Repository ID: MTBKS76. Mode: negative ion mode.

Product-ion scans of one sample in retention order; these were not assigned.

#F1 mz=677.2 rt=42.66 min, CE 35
MAJOR at m/z 516.0	515.0.
MINOR at m/z 497.0.

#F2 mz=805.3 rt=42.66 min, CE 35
MAJOR at m/z 643.1.
MINOR at m/z 644.2	641.1	625.3.

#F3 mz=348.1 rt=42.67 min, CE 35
MAJOR at m/z 304.0	290.8	207.0.
MINOR at m/z 305.0	278.9.

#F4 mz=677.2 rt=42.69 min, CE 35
MAJOR at m/z 516.1	515.0.
MINOR at m/z 497.0.

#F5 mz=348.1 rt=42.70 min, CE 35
MAJOR at m/z 304.0	290.9	207.0.
MINOR at m/z 305.2	278.9	208.1.

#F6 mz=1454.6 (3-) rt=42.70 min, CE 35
MAJOR at m/z 1435.1	1434.1	1432.9	1429.2	1427.9	1427.1	1426.1	1423.6	1422.8	1421.6	1419.4	1418.4	1417.4	1416.7	1416.0	1413.1	1412.1	1405.9.

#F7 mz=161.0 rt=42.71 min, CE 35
MAJOR at m/z 161.0	124.9.
MINOR at m/z 143.2	134.1	133.0	131.8	128.9	126.1	113.0	100.9	97.1	87.0	72.9.

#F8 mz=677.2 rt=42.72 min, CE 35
MAJOR at m/z 516.0	515.0.
MINOR at m/z 496.9.

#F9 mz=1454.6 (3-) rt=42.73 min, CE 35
MAJOR at m/z 1437.5	1434.6	1433.7	1432.5	1429.6	1429.0	1428.3	1427.4	1426.3	1423.3	1422.5	1421.7	1418.9	1417.8	1416.7	1415.8	1413.2	1405.8.

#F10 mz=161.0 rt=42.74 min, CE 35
MAJOR at m/z 160.9	124.9.
MINOR at m/z 132.9	131.1	104.2	101.1.

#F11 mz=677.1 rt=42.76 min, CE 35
MAJOR at m/z 516.1	515.0.
MINOR at m/z 497.0.

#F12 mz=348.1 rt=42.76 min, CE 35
MAJOR at m/z 304.0	290.9	207.0.
MINOR at m/z 305.0	278.8	208.0.
